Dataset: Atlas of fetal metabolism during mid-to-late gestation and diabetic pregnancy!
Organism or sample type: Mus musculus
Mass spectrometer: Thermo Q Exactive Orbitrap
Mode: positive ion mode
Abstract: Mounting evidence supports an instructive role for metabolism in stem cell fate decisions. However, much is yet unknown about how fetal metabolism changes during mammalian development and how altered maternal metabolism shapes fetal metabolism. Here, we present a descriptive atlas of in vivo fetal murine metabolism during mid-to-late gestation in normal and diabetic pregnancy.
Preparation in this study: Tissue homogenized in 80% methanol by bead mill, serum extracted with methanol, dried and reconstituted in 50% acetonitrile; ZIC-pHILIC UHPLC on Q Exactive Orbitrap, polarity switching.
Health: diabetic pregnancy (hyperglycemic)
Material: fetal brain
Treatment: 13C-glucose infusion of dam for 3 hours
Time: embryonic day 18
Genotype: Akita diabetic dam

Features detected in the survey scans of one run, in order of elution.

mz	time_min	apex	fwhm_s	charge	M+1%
433.103	7.64	1.2e5	12	-	-
124.087	7.64	1.1e5	227	-	-
110.071	7.64	8.3e4	12	-	-
330.071	7.69	1.5e5	15	-	-
266.122	7.69	1.3e5	18	-	-
309.128	7.69	1.1e5	15	-	-
227.113	7.74	1.5e5	12	-	-
293.090	7.74	1.4e5	21	-	-
104.058	7.74	9.1e4	34	-	-
161.128	7.74	6.7e4	12	-	-
98.983	7.79	1.7e5	12	-	-
104.099	7.79	1.6e5	15	-	-
104.075	7.79	1.2e5	24	-	-
292.086	7.79	1.1e5	15	-	-
361.181	7.79	6.9e4	12	-	-
629.249	7.79	6.4e4	12	-	-
493.120	7.79	5.6e4	18	-	-
184.274	7.84	1.6e5	12	-	-
198.052	7.84	1.6e5	24	-	-
477.158	7.84	1.0e5	24	-	-
148.041	7.84	9.4e4	24	-	-
192.077	7.84	8.2e4	12	-	-
71.072	7.84	6.1e4	18	-	-
287.135	7.89	1.7e5	18	-	-
86.096	7.89	1.6e5	15	-	-
107.053	7.89	1.4e5	21	-	-
79.021	7.89	1.1e5	39	-	-
104.062	7.89	1.1e5	21	-	-
104.055	7.89	9.8e4	21	-	-
367.218	7.89	9.5e4	15	-	-
367.063	7.89	8.5e4	21	-	-
104.061	7.89	8.4e4	18	-	-
149.057	7.89	8.3e4	28	-	-
425.042	7.89	7.8e4	25	-	-
148.012	7.89	7.7e4	21	-	-
172.116	7.89	6.7e4	30	-	-
353.107	7.89	6.4e4	21	-	-
105.086	7.89	5.8e4	18	-	-
156.041	7.94	1.6e5	18	-	-
89.070	7.94	1.1e5	21	-	-
230.139	7.94	1.0e5	166	-	-
103.058	7.94	1.0e5	21	-	-
80.973	7.94	8.7e4	21	-	-
421.109	7.94	8.3e4	24	-	-
91.286	7.94	7.8e4	18	-	-
71.073	7.94	7.5e4	16	-	-
91.784	7.94	7.3e4	18	-	-
128.070	7.94	6.7e4	28	-	-
378.121	7.94	6.2e4	24	-	-
86.051	7.94	6.1e4	24	-	-
106.065	7.94	5.5e4	21	-	-
85.048	7.94	5.0e4	24	-	-
339.141	7.99	9.5e4	24	-	-
104.078	7.99	8.9e4	18	-	-
297.146	7.99	7.3e4	21	-	-
113.000	7.99	6.0e4	12	-	-
148.107	7.99	4.8e4	28	-	-
105.062	7.99	4.0e4	21	-	-
318.046	8.04	6.0e4	16	-	-
222.028	8.09	1.4e5	22	-	-
336.139	8.09	1.4e5	22	-	-
582.208	8.09	1.1e5	16	-	-
164.091	8.09	1.0e5	22	-	-
274.067	8.09	9.7e4	19	-	-
175.107	8.09	7.5e4	19	-	-
88.040	8.15	1.7e5	22	-	-
116.034	8.15	1.7e5	19	-	-
279.117	8.15	1.6e5	19	-	-
246.078	8.15	1.4e5	25	-	-
301.126	8.15	1.2e5	16	-	-
184.052	8.15	1.2e5	16	-	-
428.177	8.15	1.1e5	19	-	-
177.099	8.15	1.0e5	19	-	-
384.113	8.15	7.1e4	16	-	-
144.065	8.15	6.7e4	29	-	-
485.127	8.15	6.2e4	13	-	-
177.052	8.15	6.1e4	16	-	-
119.089	8.15	5.9e4	774	-	-
361.153	8.15	5.4e4	28	-	-
125.071	8.15	4.7e4	232	-	-
154.044	8.15	4.6e4	663	-	-
359.146	8.15	4.1e4	16	-	-
74.024	8.15	2.1e4	13	-	-
179.113	8.20	1.7e5	16	-	-
198.084	8.20	1.6e5	13	-	-
179.065	8.20	1.2e5	16	-	-
387.189	8.20	1.0e5	9	-	-
176.047	8.20	1.0e5	13	-	-
176.081	8.20	1.0e5	16	-	-
329.147	8.20	8.7e4	16	-	-
138.057	8.20	7.2e4	13	-	-
113.071	8.20	6.7e4	22	-	-
214.010	8.20	6.0e4	19	-	-
180.116	8.20	5.9e4	19	-	-
175.991	8.20	5.8e4	16	-	-
306.092	8.20	5.7e4	38	-	-
250.092	8.20	4.9e4	26	-	-
176.164	8.20	4.5e4	19	-	-
238.091	8.20	4.5e4	19	-	-
298.095	8.20	4.5e4	19	-	-
